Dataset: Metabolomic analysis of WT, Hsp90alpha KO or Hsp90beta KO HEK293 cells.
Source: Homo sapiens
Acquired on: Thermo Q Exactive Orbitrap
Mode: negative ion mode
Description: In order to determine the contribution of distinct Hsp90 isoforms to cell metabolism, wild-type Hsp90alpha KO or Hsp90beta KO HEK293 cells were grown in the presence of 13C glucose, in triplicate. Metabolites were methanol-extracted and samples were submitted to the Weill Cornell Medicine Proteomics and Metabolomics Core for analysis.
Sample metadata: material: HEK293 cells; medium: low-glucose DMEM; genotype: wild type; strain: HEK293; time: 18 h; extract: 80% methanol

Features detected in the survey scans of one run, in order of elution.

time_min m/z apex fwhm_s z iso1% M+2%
15.44 543.966 6.1e4 16 - - -
15.46 442.017 1.5e5 23 1 17 20
15.46 191.013 7.0e4 14 - - -
15.46 641.949 4.2e4 14 - - -
15.46 445.027 3.1e4 18 - - -
15.48 527.000 2.9e5 18 1 22 -
15.48 524.993 1.0e5 15 1 48 -
15.48 447.034 8.6e4 23 - - -
15.48 273.981 4.2e4 16 - - -
15.48 119.030 4.1e4 10 - - -
15.48 548.982 3.9e4 23 - - -
15.48 170.082 3.4e4 38 - - -
15.48 159.965 3.3e4 87 - - -
15.50 305.045 7.4e4 15 - - -
15.50 271.473 5.2e4 24 - - -
15.50 301.483 5.0e4 20 - - -
15.50 254.913 4.3e4 96 - - -
15.50 303.992 3.3e4 15 - - -
15.50 603.977 2.8e4 10 - - -
15.52 118.023 3.2e4 165 - - -
15.57 156.078 5.2e4 18 - - -
15.57 119.039 4.3e4 89 - - -
15.57 159.894 3.6e4 13 - - -
15.59 369.058 9.7e4 23 - - -
15.59 383.193 4.3e4 15 - - -
15.59 467.035 4.2e4 32 - - -
15.59 511.000 3.2e4 32 - - -
15.61 130.061 8.3e4 16 - - -
15.61 162.893 4.9e4 23 - - -
15.61 173.098 4.7e4 18 - - -
15.61 565.154 3.6e4 14 - - -
15.61 238.870 3.2e4 15 - - -
15.61 160.893 3.2e4 20 - - -
15.61 128.032 2.7e4 20 - - -
15.63 211.078 6.3e4 18 - - -
15.63 233.060 5.2e4 22 - - -
15.63 543.170 4.5e4 16 - - -
15.63 489.018 4.3e4 22 - - -
15.63 240.516 3.8e4 11 - - -
15.63 482.039 3.1e4 10 - - -
15.63 404.131 3.1e4 15 - - -
15.63 155.108 3.1e4 88 - - -
15.63 351.022 3.0e4 16 - - -
15.63 156.895 2.8e4 8 - - -
15.65 293.063 3.1e5 24 1 10 -
15.65 347.216 1.3e5 15 - - -
15.65 445.193 9.8e4 15 - - -
15.65 337.111 6.9e4 23 - - -
15.65 467.175 5.1e4 15 - - -
15.65 240.871 4.7e4 18 - - -
15.65 413.022 4.3e4 32 - - -
15.65 241.092 3.2e4 14 - - -
15.65 237.871 2.9e4 9 - - -
15.67 209.081 1.8e5 19 - - -
15.67 391.040 1.3e5 27 - - -
15.67 369.198 9.2e4 16 - - -
15.67 375.066 6.6e4 27 - - -
15.67 329.040 4.5e4 25 - - -
15.69 231.063 1.3e5 24 - - -
15.69 390.116 5.9e4 15 - - -
15.69 307.058 3.3e4 19 - - -
15.69 331.094 2.8e4 18 - - -
15.71 174.102 1.0e5 22 - - -
15.71 119.030 4.7e4 80 - - -
15.76 152.996 3.8e4 179 - - -
15.76 153.067 2.9e4 8 - - -
15.78 118.041 5.2e4 54 - - -
15.78 239.060 3.0e4 35 - - -
15.80 292.020 8.4e4 13 - - -
15.80 402.995 7.2e4 17 - - -
15.80 584.047 7.0e4 14 - - -
15.80 294.528 3.2e4 10 - - -
15.80 408.012 2.8e4 18 - - -
15.82 579.030 3.3e5 13 1 22 11
15.82 585.050 2.6e5 15 1 17 26
15.82 130.061 7.8e4 13 - - -
15.82 376.100 6.7e4 13 - - -
15.82 588.060 4.5e4 14 - - -
15.82 582.040 3.8e4 13 - - -
15.82 601.012 3.5e4 13 - - -
15.82 607.032 3.1e4 9 - - -
15.82 145.026 3.0e4 77 - - -
15.84 590.067 1.3e5 15 - - -
15.84 289.010 1.1e5 13 - - -
15.84 119.031 4.7e4 14 - - -
15.84 138.015 3.7e4 18 - - -
15.84 589.063 3.4e4 9 - - -
15.84 181.045 3.1e4 14 - - -
15.84 177.031 3.1e4 151 - - -
15.84 128.032 3.1e4 10 - - -
15.91 113.989 5.7e4 300 - - -
15.91 218.006 2.9e4 105 - - -
15.93 187.120 4.1e4 18 - - -
15.93 352.008 2.9e4 13 - - -
15.95 122.025 1.9e5 31 - - -
15.95 170.046 1.1e5 122 - - -
15.95 108.046 3.3e4 230 - - -
15.95 160.044 3.1e4 23 - - -
15.95 308.057 2.9e4 73 - - -
15.97 270.005 1.5e5 17 - - -
15.97 126.056 1.5e5 32 - - -
15.97 230.013 6.0e4 17 - - -
15.97 362.084 3.7e4 12 - - -
15.97 389.964 3.5e4 18 - - -
15.99 346.000 5.9e4 21 - - -
15.99 403.558 4.9e4 17 - - -
15.99 347.949 4.0e4 14 - - -
15.99 465.959 3.0e4 14 - - -
16.01 367.982 1.0e5 18 - - -
16.01 299.006 3.6e4 32 - - -
16.06 276.936 4.1e4 103 - - -
16.06 233.030 3.9e4 16 - - -
16.06 170.082 3.1e4 90 - - -
16.08 240.970 4.1e4 96 - - -
16.08 197.895 3.3e4 73 - - -
16.10 119.031 4.3e4 9 - - -
16.10 412.882 3.8e4 39 - - -
16.10 164.960 2.8e4 7 - - -
16.10 274.872 2.7e4 14 - - -
16.12 410.880 3.9e4 66 - - -
16.12 138.015 3.0e4 12 - - -
16.14 196.895 2.7e5 80 - - -
16.19 246.062 3.0e4 22 - - -
16.19 412.870 2.8e4 25 - - -
16.21 298.932 1.6e5 61 - - -
16.23 122.025 1.9e5 21 - - -
16.23 198.959 9.0e4 87 - - -
16.23 434.865 3.6e4 46 - - -
16.23 135.051 2.8e4 46 - - -
16.25 174.947 9.1e4 65 - - -
16.25 138.056 4.2e4 285 - - -
16.28 336.887 1.3e5 55 - - -
16.28 358.988 4.9e4 30 - - -
16.28 312.904 3.4e4 73 - - -
16.28 330.914 3.3e4 54 - - -
16.28 238.981 3.0e4 64 - - -
16.30 352.968 5.3e4 25 - - -
16.30 394.906 5.0e4 64 - - -
16.30 128.018 3.6e4 184 - - -
16.32 130.061 8.5e4 29 - - -
16.32 432.862 2.9e4 50 - - -
16.34 274.887 4.6e4 58 - - -
16.34 358.941 3.6e4 56 - - -
16.36 105.019 2.7e5 430 - - -
16.36 95.976 3.3e4 108 - - -
16.38 135.030 4.2e4 102 - - -
16.38 434.851 3.6e4 46 - - -
16.38 152.072 2.9e4 128 - - -
16.38 90.011 2.9e4 61 - - -
16.45 495.021 4.5e4 14 - - -
16.47 473.039 1.1e5 16 - - -
16.47 214.981 7.4e4 69 - - -
16.47 238.524 4.5e4 18 - - -
16.49 236.016 1.3e5 18 - - -
16.49 478.056 4.7e4 17 - - -
16.49 238.910 4.0e4 58 - - -
16.49 328.059 3.6e4 122 - - -
16.49 154.034 3.0e4 163 - - -
16.52 322.973 3.6e4 61 - - -
16.54 181.947 6.6e4 63 - - -
16.54 316.854 3.1e4 28 - - -
16.58 164.957 4.6e4 70 - - -
16.60 358.869 3.3e4 49 - - -
16.60 408.891 2.8e4 41 - - -
16.63 320.913 4.9e4 52 - - -
16.63 133.041 4.8e4 295 - - -
16.63 192.911 2.9e4 29 - - -
16.65 178.044 1.4e5 307 - - -
16.65 118.927 5.7e4 66 - - -
16.65 236.931 5.6e4 63 - - -
16.65 236.887 5.5e4 34 - - -
16.65 250.948 5.2e4 65 - - -
16.65 328.925 4.2e4 63 - - -
16.65 402.916 3.1e4 32 - - -
16.65 156.001 3.0e4 117 - - -
16.67 180.018 4.4e4 180 - - -
16.67 198.931 2.9e4 26 - - -
16.67 179.976 2.9e4 45 - - -
16.69 258.913 5.5e4 48 - - -
16.69 164.999 3.6e4 133 - - -
16.69 381.009 2.7e4 17 - - -
16.71 380.935 4.3e4 54 - - -
16.71 342.979 3.3e4 50 - - -
16.71 258.052 2.8e4 97 - - -
16.73 364.961 7.5e4 35 - - -
16.73 200.955 4.1e4 51 - - -
16.73 166.994 3.2e4 144 - - -
16.73 146.966 3.0e4 21 - - -
16.76 282.958 1.8e5 48 - - -
16.76 114.934 9.5e4 69 - - -
16.78 117.929 2.2e5 69 - - -
16.78 143.991 5.0e4 39 - - -
16.78 280.921 3.1e4 47 - - -
16.80 140.024 3.2e4 150 - - -
16.82 204.971 4.4e4 47 - - -
16.82 203.023 2.8e4 69 - - -
16.84 270.102 1.2e5 280 - - -
16.84 272.883 3.7e4 27 - - -
16.89 119.032 3.2e4 6 - - -
16.89 211.061 3.0e4 136 - - -
16.91 178.062 1.2e5 313 - - -
16.91 159.103 6.1e4 289 - - -
16.91 134.025 5.7e4 286 - - -
16.91 162.983 5.0e4 287 - - -
16.91 119.025 3.3e4 165 - - -
16.91 169.098 3.0e4 90 - - -
16.93 216.854 8.8e4 28 - - -
16.93 130.061 8.1e4 6 - - -
16.93 537.999 6.0e4 20 - - -
16.93 119.031 4.5e4 40 - - -
16.93 135.895 4.3e4 53 - - -
16.93 138.014 3.5e4 237 - - -
16.93 145.026 3.1e4 45 - - -
16.93 148.040 2.9e4 127 - - -
16.95 559.984 5.5e4 29 - - -
16.95 581.965 4.8e4 27 - - -
16.95 241.055 4.4e4 11 - - -
16.95 195.041 3.2e4 178 - - -
16.95 135.051 3.2e4 9 - - -
16.95 274.872 2.9e4 15 - - -
16.97 312.823 2.5e5 290 - - -
16.97 441.970 7.1e4 19 - - -
16.97 90.011 3.0e4 62 - - -
16.97 173.009 2.8e4 10 - - -
16.99 462.004 2.2e5 25 - - -
16.99 685.105 1.7e5 14 1 25 -
16.99 400.003 7.1e4 23 - - -
16.99 324.075 6.1e4 15 1 34 -
16.99 426.023 6.0e4 23 - - -
16.99 216.051 5.0e4 15 - - -
16.99 365.014 3.9e4 10 - - -
16.99 167.010 3.8e4 192 - - -
16.99 448.005 3.4e4 15 - - -
16.99 114.936 3.0e4 90 - - -
17.01 240.051 3.2e5 15 - - -
17.01 641.138 2.9e5 10 1 25 16
17.01 364.026 2.4e5 23 1 17 -
17.01 151.040 1.3e5 312 - - -
17.01 80.018 1.1e5 13 - - -
17.01 441.997 6.7e4 20 - - -
17.01 781.956 5.1e4 16 - - -
17.01 665.095 4.3e4 10 - - -
17.01 77.718 4.2e4 11 - - -
17.01 284.041 3.6e4 13 - - -
17.01 253.217 2.8e4 99 - - -
17.01 947.882 2.7e4 13 - - -
17.03 362.031 1.1e5 18 - - -
17.03 761.104 7.8e4 13 - - -
17.03 440.009 7.1e4 18 - - -
17.03 446.029 6.9e4 23 - - -
17.03 463.979 6.7e4 24 - - -
17.03 184.061 6.0e4 45 - - -
17.03 358.019 4.9e4 19 - - -
17.03 687.080 4.6e4 13 - - -
17.03 172.062 4.5e4 67 - - -
17.03 112.023 3.2e4 49 - - -
17.03 120.035 3.1e4 120 - - -
17.03 414.002 3.1e4 14 - - -
17.03 729.068 3.0e4 15 - - -
17.03 109.029 2.9e4 34 - - -
17.03 539.974 2.8e4 15 - - -
17.05 424.048 1.5e5 22 - - -
17.05 483.986 1.1e5 25 - - -
17.05 707.088 8.2e4 14 - - -
17.05 783.087 8.1e4 14 - - -
17.05 121.031 7.7e4 159 - - -
17.05 498.006 6.4e4 16 - - -
17.05 114.003 4.1e4 169 - - -
17.05 220.083 4.0e4 255 - - -
17.05 163.004 3.1e4 31 - - -
17.05 192.067 2.9e4 113 - - -
17.05 140.010 2.8e4 99 - - -
17.05 199.072 2.7e4 13 - - -
17.08 130.061 8.9e4 9 - - -
17.08 145.087 7.7e4 303 - - -
17.08 181.025 5.0e4 285 - - -
17.08 196.061 4.1e4 41 - - -
17.08 163.051 3.2e4 120 - - -
17.08 366.002 2.9e4 11 - - -
17.08 461.991 2.9e4 15 - - -
17.08 557.980 2.7e4 13 - - -
17.08 115.023 2.7e4 78 - - -
17.10 110.025 3.0e5 409 - - -
17.10 164.047 1.8e5 310 - - -
17.10 222.028 7.5e4 168 - - -
17.10 386.009 7.0e4 20 - - -
17.10 463.007 3.6e4 23 - - -
17.10 603.946 3.5e4 24 - - -
17.10 192.042 3.4e4 207 - - -
17.10 111.045 3.2e4 88 - - -
17.10 89.007 2.9e4 166 - - -
17.12 331.000 7.0e4 289 - - -
17.12 421.985 3.7e4 6 - - -
17.12 468.011 2.9e4 22 - - -
17.18 213.026 8.6e4 282 - - -
17.18 166.034 3.1e4 23 - - -
17.18 202.072 2.7e4 91 - - -
17.20 136.892 1.5e5 54 - - -
17.20 195.906 1.2e5 27 - - -
17.20 130.061 8.4e4 10 - - -
17.20 166.051 6.5e4 275 - - -
17.20 97.041 6.1e4 291 - - -
17.20 272.883 6.1e4 13 - - -
17.20 505.966 3.4e4 27 - - -
17.20 192.911 2.9e4 26 - - -
17.23 276.936 2.8e4 30 - - -
17.25 144.111 3.8e4 200 - - -
17.27 236.887 4.2e4 23 - - -
17.29 198.932 3.1e4 31 - - -
17.29 123.028 2.9e4 122 - - -
17.29 100.986 2.8e4 18 - - -
17.29 152.083 2.8e4 25 - - -
17.31 292.958 6.0e4 95 - - -
17.31 156.912 3.4e4 20 - - -
17.31 238.981 2.9e4 16 - - -
17.31 322.973 2.8e4 21 - - -
17.33 130.061 7.8e4 10 - - -
17.33 207.009 6.3e4 127 - - -
17.33 204.971 6.3e4 22 - - -
17.33 380.935 4.7e4 18 - - -
17.36 201.026 2.1e5 132 - - -
17.36 181.009 1.9e5 26 - - -
17.36 137.004 1.5e5 105 - - -
17.36 238.910 3.2e4 16 - - -
17.36 149.036 2.9e4 118 - - -
17.38 119.030 4.8e4 28 - - -
17.38 156.925 4.6e4 27 - - -
17.38 236.931 4.5e4 23 - - -
17.38 141.011 4.0e4 100 - - -
17.38 274.887 3.3e4 18 - - -
17.38 240.970 3.1e4 27 - - -
17.40 256.991 1.0e5 117 - - -
17.40 261.017 7.6e4 26 - - -
17.40 381.009 3.1e4 23 - - -
17.40 280.979 2.7e4 16 - - -
17.42 127.001 2.2e5 91 - - -
17.42 336.887 6.8e4 21 - - -
17.42 112.937 5.8e4 13 - - -
17.42 283.029 4.6e4 77 - - -
17.42 200.955 4.4e4 21 - - -
17.42 119.039 4.2e4 20 - - -
17.42 141.023 3.5e4 17 - - -
17.42 138.025 3.2e4 13 - - -
17.44 282.958 2.2e5 23 - - -
17.44 305.023 9.1e4 23 - - -
17.44 130.061 7.8e4 7 - - -
17.44 296.895 5.5e4 23 - - -
17.44 314.906 5.5e4 23 - - -
17.44 258.913 5.4e4 20 - - -
17.44 202.026 2.9e4 27 - - -
17.44 402.917 2.8e4 20 - - -
17.47 364.961 1.1e5 21 - - -
17.47 174.992 5.7e4 136 - - -
17.47 446.964 5.4e4 17 - - -
17.47 280.921 5.4e4 22 - - -
17.47 258.926 3.8e4 31 - - -
17.47 318.877 3.6e4 23 - - -
17.47 203.023 3.2e4 26 - - -
17.47 286.974 3.0e4 20 - - -
17.49 223.020 3.6e5 27 - - -
17.49 99.006 2.9e5 95 - - -
17.49 122.025 2.0e5 65 - - -
17.49 198.918 1.5e5 25 - - -
17.49 298.932 1.3e5 22 - - -
17.49 263.035 1.3e5 161 - - -
17.49 246.981 1.1e5 22 - - -
17.49 263.013 8.0e4 23 - - -
17.49 143.991 7.9e4 18 - - -
17.49 118.970 6.2e4 24 - - -
17.49 299.006 6.0e4 25 - - -
17.49 164.957 5.0e4 26 - - -
17.49 320.913 4.5e4 22 - - -
17.49 219.007 4.3e4 82 - - -
17.49 342.979 3.6e4 22 - - -
17.49 260.892 3.5e4 18 - - -
17.49 358.941 3.4e4 23 - - -
17.51 85.004 2.9e4 8 - - -
19.60 96.970 1.9e5 7 - - -
19.62 217.003 3.4e5 6 - - -
19.62 146.966 1.4e5 6 - - -
19.62 255.233 1.1e5 6 - - -
19.62 201.026 1.0e5 6 - - -
19.62 174.992 4.6e4 6 - - -
19.64 84.009 4.0e4 8 - - -
19.64 88.004 3.1e4 7 - - -
19.67 119.035 1.3e5 10 - - -
19.67 112.986 3.3e4 12 - - -
19.67 96.009 3.0e4 10 - - -
19.69 98.025 2.8e5 10 1 4 -
19.69 75.009 2.8e5 7 - - -
19.69 117.019 2.3e5 15 - - -
19.69 83.025 2.2e5 10 - - -
19.69 85.004 8.5e4 8 - - -
19.69 72.993 6.6e4 10 - - -
19.69 114.020 6.6e4 10 - - -
19.69 103.004 6.2e4 6 - - -
19.69 102.020 5.1e4 10 - - -
19.69 126.965 4.1e4 15 - - -
19.69 88.988 3.1e4 8 - - -
19.69 90.020 2.8e4 10 - - -
